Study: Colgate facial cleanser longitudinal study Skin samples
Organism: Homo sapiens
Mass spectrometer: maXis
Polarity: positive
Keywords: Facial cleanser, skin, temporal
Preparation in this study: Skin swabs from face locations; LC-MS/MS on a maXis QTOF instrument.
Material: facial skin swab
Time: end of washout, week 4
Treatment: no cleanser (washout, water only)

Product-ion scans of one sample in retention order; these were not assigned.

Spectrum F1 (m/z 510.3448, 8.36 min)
89.0608 14
115.1143 9
117.0875 4
133.0864 13
173.1496 9
175.1311 9
177.1127 12
233.1727 5
283.1788 5
309.1870 4
331.1722 4
341.3395 6
421.2306 5
481.2635 5
499.3518 4
499.8537 5
508.5401 5
510.3447 100

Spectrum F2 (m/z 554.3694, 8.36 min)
133.0892 66
177.1145 100
184.2070 53
194.1184 53
263.1493 58
275.1220 55
278.2174 53
283.1760 53
293.2024 51
307.1847 90
323.1450 65
325.2051 50
327.2189 51
328.1326 65
551.3075 58
551.3550 70
552.3692 72
552.4636 56

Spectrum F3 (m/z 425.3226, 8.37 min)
115.0734 15
117.0896 18
133.1019 15
148.1209 17
151.1456 21
162.1351 21
173.0925 17
179.1008 16
193.1632 25
195.1373 14
226.2117 25
251.1191 14
295.1157 16
301.2509 20
339.3070 22
423.1989 27
423.3715 16
425.3261 100

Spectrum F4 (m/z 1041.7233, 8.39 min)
127.0714 11
128.0607 15
167.1129 14
177.0539 15
187.1528 11
227.1442 11
233.1712 10
275.1617 12
323.2406 14
447.2115 10
675.4335 10
743.5493 11
767.4325 12
909.6359 22
953.6636 12
1037.6848 14
1039.6583 16
1041.7189 100

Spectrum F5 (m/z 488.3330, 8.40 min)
133.0870 19
157.0875 23
177.1098 33
187.1456 22
210.1163 24
233.1149 77
239.1501 24
274.1520 31
319.1521 19
333.1812 20
341.3401 33
351.1989 43
361.3332 29
396.3076 26
406.2774 27
441.2424 22
482.2570 19
488.3295 100

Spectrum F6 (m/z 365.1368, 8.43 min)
131.0612 6
133.0782 8
141.1658 7
146.1024 5
149.0181 12
163.1101 8
179.0719 9
195.0957 7
249.0913 8
251.1067 10
253.1065 6
265.0965 8
269.2509 11
270.2864 6
321.1290 5
363.2011 7
363.2525 8
365.1347 100

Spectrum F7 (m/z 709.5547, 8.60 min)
151.0760 3
185.0993 4
199.1330 3
209.1121 3
209.1555 4
263.2379 4
265.1027 5
267.1121 3
281.2468 4
283.2431 3
348.2686 3
429.2596 6
471.2462 3
481.3147 3
549.3973 5
706.5101 3
707.4564 6
709.5545 100

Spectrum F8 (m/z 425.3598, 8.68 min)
119.0847 7
164.1482 7
189.1631 6
197.1216 7
198.1773 9
209.0768 8
226.2158 52
227.2136 12
244.2286 21
281.2415 9
308.1118 6
339.2965 6
365.2315 8
365.3212 8
389.3765 11
423.1425 6
423.1950 12
425.3655 100

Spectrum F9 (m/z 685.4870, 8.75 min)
85.1033 6
187.0460 7
193.1300 6
223.0717 6
285.0168 6
312.3064 6
355.0668 12
356.0770 9
357.0790 5
359.0305 6
371.1080 9
411.3651 5
429.0864 6
445.1181 7
671.7211 6
683.4205 5
683.4894 5
685.4889 100

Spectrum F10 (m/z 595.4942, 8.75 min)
133.0815 14
180.0753 13
191.1602 16
233.1637 13
251.1572 16
279.1368 16
293.1320 18
293.2044 20
309.1312 13
310.3104 100
327.3317 26
340.1154 16
533.3731 14
574.4814 13
593.4124 19
593.4385 27
593.5906 28
593.9381 15

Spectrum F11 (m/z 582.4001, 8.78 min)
133.0863 54
137.0919 53
166.0973 48
177.0826 51
200.1469 92
221.1293 47
227.2023 100
231.1945 48
255.2230 54
283.1527 67
311.2765 50
322.3034 54
325.0233 54
337.1130 51
351.1640 59
468.2580 61
531.3470 46
579.4567 78

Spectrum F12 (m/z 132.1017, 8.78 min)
86.0953 22
126.9669 17
132.1036 100

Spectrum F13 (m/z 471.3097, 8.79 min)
95.0824 67
110.0709 61
118.0851 75
123.0412 68
148.1201 83
182.9162 55
183.0594 100
200.2003 50
252.2692 75
271.1285 74
283.2505 59
297.2386 77
307.2600 73
455.2204 85
456.3306 62
469.2599 47
469.3217 57
469.3813 57

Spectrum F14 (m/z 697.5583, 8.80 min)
159.1370 4
169.1206 5
171.1435 5
175.1297 5
175.1518 4
177.0979 4
200.2151 5
213.2175 4
228.2021 4
229.1422 6
263.1228 4
264.2707 4
269.2469 5
347.1915 4
415.2284 5
426.2987 4
695.4824 8
697.5575 100

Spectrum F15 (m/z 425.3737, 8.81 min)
97.0929 39
111.1192 38
121.1024 37
123.0832 24
135.1178 33
141.0980 41
149.1303 57
166.0999 31
191.1787 27
194.0904 43
197.1202 34
237.0548 29
297.0527 36
365.1966 28
407.3648 40
423.2163 42
423.3087 32
425.3678 100

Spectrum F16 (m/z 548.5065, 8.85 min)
95.0861 36
103.0509 38
129.0948 34
143.0970 48
183.1428 40
185.1611 43
193.1196 39
215.1540 34
215.1810 35
266.2515 64
280.2603 77
283.2675 34
296.2590 43
297.2789 100
324.2887 57
366.1846 34
367.4532 40
530.4892 58

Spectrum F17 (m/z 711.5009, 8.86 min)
87.0441 7
95.0874 7
113.0563 6
115.0760 7
156.0254 8
157.1194 7
177.1157 10
223.0990 6
227.2033 7
232.1662 6
295.1473 7
296.2658 6
343.3213 6
407.2839 8
708.4998 8
708.5521 7
709.5194 10
711.5071 100

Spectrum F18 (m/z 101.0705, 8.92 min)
101.0703 100

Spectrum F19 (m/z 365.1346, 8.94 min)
101.0590 6
117.0903 6
151.0990 8
157.1196 4
161.1292 8
163.0728 7
175.1139 6
243.0955 4
253.2172 7
269.1360 8
277.2122 4
281.1696 4
303.1576 5
307.1133 7
309.1349 6
331.3169 6
363.2083 8
365.1387 100

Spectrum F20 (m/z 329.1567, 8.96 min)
125.1310 10
151.1498 8
159.9634 12
169.0916 11
187.0927 11
189.1622 14
197.0810 7
233.1597 11
255.1204 9
262.2561 11
270.0900 12
270.2737 10
271.1306 11
291.1196 11
307.2007 8
327.1864 10
327.3467 8
329.1535 100

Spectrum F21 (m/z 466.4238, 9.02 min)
95.0597 4
98.0682 4
226.2183 100
227.2176 17
244.2272 30

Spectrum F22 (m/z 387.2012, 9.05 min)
135.1130 13
173.1317 11
176.9887 16
224.0672 22
225.0418 16
233.2198 15
235.1246 11
255.1358 14
271.1513 14
296.3337 15
299.0617 20
301.2154 20
309.2305 11
328.1761 12
368.2070 20
385.2616 19
385.3371 25
387.1979 100

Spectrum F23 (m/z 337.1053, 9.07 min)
97.0987 4
109.0998 3
125.0254 6
125.0572 4
126.0981 8
179.0654 4
191.0771 7
201.1437 6
223.0868 5
259.1990 5
261.1796 4
279.1228 5
319.1785 6
335.1416 2
335.1839 14
335.2232 14
337.1018 100

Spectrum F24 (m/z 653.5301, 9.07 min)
159.1386 4
175.1508 6
223.1248 5
250.2145 4
252.0507 4
255.1353 5
256.2350 4
269.2567 7
283.1392 5
337.1513 5
338.1058 6
341.2583 4
353.1889 6
375.1631 4
375.2178 6
492.1260 5
651.5671 4
653.5286 100

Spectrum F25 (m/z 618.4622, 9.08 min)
115.0743 18
115.1096 51
116.1140 11
117.0911 100
159.1387 8
173.1526 86
175.1323 62
231.1928 17
233.1743 81
281.2460 42
289.2367 8
291.2169 20
352.9360 10
393.9679 20
407.2948 16
475.9952 9
540.0043 16
599.5154 9

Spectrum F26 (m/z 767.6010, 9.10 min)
99.0789 3
117.0926 4
131.0670 3
149.0894 3
204.1279 3
208.2239 4
249.1036 3
250.1832 4
267.2380 3
363.1669 5
383.3310 4
435.2747 3
517.3271 4
763.5590 4
764.5474 3
765.5630 4
765.5879 5
767.5980 100

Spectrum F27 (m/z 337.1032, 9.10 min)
94.0712 4
97.1017 6
115.0695 5
167.0819 5
193.0882 5
206.0774 8
227.0887 4
238.1106 3
240.2314 8
275.2217 5
293.1972 6
319.2421 6
321.2554 5
322.6940 5
335.1375 3
335.1845 15
335.2549 7
337.1060 100

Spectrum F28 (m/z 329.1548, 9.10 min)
91.0498 17
97.0630 23
99.0390 12
109.0717 18
113.0630 22
123.1157 18
132.0935 13
136.0523 19
183.0581 13
192.1072 26
233.9907 20
238.1302 20
253.1368 11
283.1556 20
293.2115 11
307.2180 16
311.1467 21
329.1543 100

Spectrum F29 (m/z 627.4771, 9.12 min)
81.0321 10
101.0951 16
115.1105 48
116.1134 14
117.0909 45
173.1530 100
175.1315 47
231.1954 32
233.1730 27
249.2050 20
289.2368 16
291.2126 24
311.2137 10
349.2469 9
407.2992 9
485.3409 9
625.4952 13
627.4778 99

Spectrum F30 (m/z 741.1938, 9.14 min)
225.0457 7
239.0953 17
281.0507 12
299.0590 100
300.0609 38
301.0659 9
344.9719 8
345.9764 7
355.0769 9
359.0232 15
360.0238 9
415.0345 17
429.0879 20
431.0771 10
503.1083 30
504.1028 16
505.1021 15
739.5696 8

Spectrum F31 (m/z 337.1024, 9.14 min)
107.0850 32
114.0927 23
115.0754 25
123.1139 12
128.1032 25
183.0598 17
189.1246 23
207.1404 14
278.1490 24
321.2943 12
335.0528 22
335.1891 23
337.1024 100

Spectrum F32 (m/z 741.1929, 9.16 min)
117.0890 13
239.0871 16
281.0538 21
281.2484 24
299.0602 100
300.0633 18
344.9748 25
355.0640 18
356.0700 14
357.0680 12
359.0254 29
360.0331 13
415.0243 15
415.0468 12
429.0869 25
430.0929 24
503.1046 35
504.1125 31

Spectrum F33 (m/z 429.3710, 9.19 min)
85.0992 10
119.0836 9
124.0857 11
163.1124 22
165.0924 86
188.1091 11
189.1341 7
205.1177 12
205.1908 13
206.1309 9
215.1461 8
221.1967 7
285.2168 7
297.2032 7
381.3538 10
427.3049 14
427.3453 8
429.3750 100

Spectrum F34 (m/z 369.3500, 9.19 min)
95.0819 10
112.0901 11
161.1296 24
167.1091 11
175.1382 14
196.1062 10
215.1800 14
227.1309 15
233.1815 8
243.2054 9
245.2251 25
257.0733 10
261.2606 9
267.0150 12
288.2632 14
350.2491 9
367.3364 23
369.3459 100

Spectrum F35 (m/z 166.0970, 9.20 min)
89.0613 15
124.0743 15
166.0948 100

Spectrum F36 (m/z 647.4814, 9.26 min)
115.0759 8
115.1106 69
117.0904 100
157.1202 7
159.1419 8
173.1530 89
174.1568 10
175.1329 63
225.1838 8
231.1964 15
233.1743 50
234.1772 7
255.2314 11
291.2177 17
292.2166 8
309.2255 6
349.2613 12
407.2987 9

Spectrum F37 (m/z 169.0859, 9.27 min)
111.0413 26
123.0833 59
153.0884 24
169.0872 100

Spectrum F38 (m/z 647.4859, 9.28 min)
101.0954 17
115.1111 52
116.1136 5
117.0901 89
118.0924 6
173.1176 6
173.1532 100
174.1578 14
175.1331 82
176.1369 8
231.1940 16
233.1735 42
234.1764 9
291.2165 14
292.2223 6
349.2593 16
407.2990 13
465.3436 8

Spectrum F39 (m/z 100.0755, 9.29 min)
100.0347 17
100.0760 100

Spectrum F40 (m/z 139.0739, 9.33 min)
138.0958 23
139.0733 100
139.1066 13

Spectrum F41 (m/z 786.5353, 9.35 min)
103.0745 9
123.0893 9
124.0848 100
141.1630 9
157.1164 9
233.1710 11
245.1377 9
291.2159 14
327.0800 21
383.1454 24
439.1985 12
495.2642 31
551.3265 30
607.3915 49
608.3961 10
663.4594 62
664.4631 16
786.5438 20

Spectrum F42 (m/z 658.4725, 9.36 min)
81.0305 15
101.0953 29
115.1120 100
117.0892 42
173.1545 92
174.1564 15
175.1321 41
231.1970 19
233.1781 22
249.1994 13
267.2292 10
281.2444 22
295.2643 18
296.2619 10
324.2694 10
349.2582 13
371.2304 12
487.3244 10

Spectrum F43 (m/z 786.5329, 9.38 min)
87.0454 5
124.0869 100
125.0886 10
157.1204 5
199.1708 5
383.1365 7
439.2073 19
440.2048 6
441.2122 6
495.2686 22
496.2684 13
551.3338 21
552.3293 8
607.3965 18
608.4029 13
663.4493 41
664.4584 18
665.4611 6

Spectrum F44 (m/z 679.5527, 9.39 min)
115.1102 9
133.0834 10
173.1526 16
175.1301 12
179.1162 5
211.2081 6
233.1730 21
254.2231 6
283.1512 6
382.1247 6
410.2879 5
439.2083 8
597.9577 11
663.4570 7
664.4623 11
677.4028 6
677.4929 5
679.5462 100

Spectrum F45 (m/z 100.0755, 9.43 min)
99.0575 25
100.0749 100

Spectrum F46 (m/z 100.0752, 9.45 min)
99.0551 20
100.0752 100
100.1155 13

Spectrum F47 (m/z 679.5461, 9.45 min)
115.1117 73
116.1175 6
117.0913 64
173.1533 74
174.1618 8
175.1325 40
176.1378 17
191.1636 10
228.2038 7
231.1913 12
233.1743 57
234.1720 12
235.1824 7
269.2453 6
291.2224 20
597.9379 8
677.3959 11
679.5510 100

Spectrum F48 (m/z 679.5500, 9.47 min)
99.0788 15
115.0754 9
115.1107 79
117.0893 83
118.0949 14
119.0849 6
173.1520 86
174.1559 12
175.1313 91
176.1383 9
227.2001 8
231.1962 17
233.1748 57
291.2149 21
349.2601 14
465.3429 7
677.4105 10
679.5453 100

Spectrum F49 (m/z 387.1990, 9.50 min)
99.0410 16
113.0588 20
157.0847 24
185.1544 18
187.1939 7
202.9930 9
205.0855 13
255.1943 17
256.1247 18
279.0595 24
309.2223 18
341.1882 32
369.2586 18
385.3017 22
387.2002 100

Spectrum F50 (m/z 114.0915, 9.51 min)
113.0600 24
114.0894 100

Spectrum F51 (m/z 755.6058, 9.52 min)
99.0386 3
99.0820 3
115.0729 13
117.0877 4
133.0999 4
145.0820 5
157.1222 11
175.1347 13
215.1673 7
251.1362 3
257.1357 4
284.2644 6
291.2133 4
376.1747 3
545.4140 3
752.6807 4
753.5898 3
755.5982 100

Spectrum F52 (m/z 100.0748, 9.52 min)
100.0743 100
100.1109 28

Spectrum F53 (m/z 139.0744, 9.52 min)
122.0712 10
139.0743 100

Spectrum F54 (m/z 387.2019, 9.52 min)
139.1127 96
149.0254 51
151.1074 59
153.0881 52
195.1109 75
201.0708 51
213.1495 71
237.0912 49
262.1549 45
299.0585 74
309.2388 41
327.0053 43
339.3485 49
340.3370 78
341.1959 37
369.2579 70
385.1846 41
385.2549 100

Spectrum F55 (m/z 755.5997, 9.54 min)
99.0800 7
117.0922 8
157.1234 10
158.1266 5
165.0377 4
173.1487 8
215.1450 5
215.1676 4
233.1758 6
251.1153 4
259.1905 7
284.2689 4
291.2153 4
349.2569 4
589.4672 3
629.4404 4
753.5788 5
755.5998 100

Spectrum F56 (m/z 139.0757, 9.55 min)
97.0639 12
139.0755 100

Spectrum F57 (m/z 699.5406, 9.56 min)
89.0579 3
101.0550 4
113.0554 4
115.1102 6
161.1230 4
173.1526 7
227.2011 6
231.1986 7
233.1723 4
239.1552 4
269.1760 4
295.2600 4
307.2653 4
308.2762 4
697.0060 3
697.5204 9
697.5658 6
699.5366 100

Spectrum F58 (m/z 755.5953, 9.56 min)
109.0951 7
117.0943 6
118.0929 11
157.1245 11
175.1409 6
215.1656 10
228.1992 6
231.1888 5
241.2113 6
249.1298 6
268.2280 5
284.2630 9
306.1535 6
371.2542 5
513.3483 6
753.5687 11
753.6096 6
755.5991 100

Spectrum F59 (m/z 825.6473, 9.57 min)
122.1050 5
139.0806 6
175.1314 6
227.2366 5
233.1860 5
241.2079 8
249.1048 6
260.1206 6
406.2870 5
407.2941 6
415.1353 6
427.2771 5
466.3440 5
600.4308 6
821.9926 8
822.0349 8
822.6793 8
825.6429 100

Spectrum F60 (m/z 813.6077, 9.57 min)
115.0732 20
117.0929 21
175.1363 15
197.1112 14
233.1739 25
239.0947 24
240.0901 20
248.9913 19
284.0381 15
299.0511 32
339.1063 14
355.0706 100
359.0241 21
430.0859 13
577.1175 22
810.6519 14
811.5735 27
813.6137 94
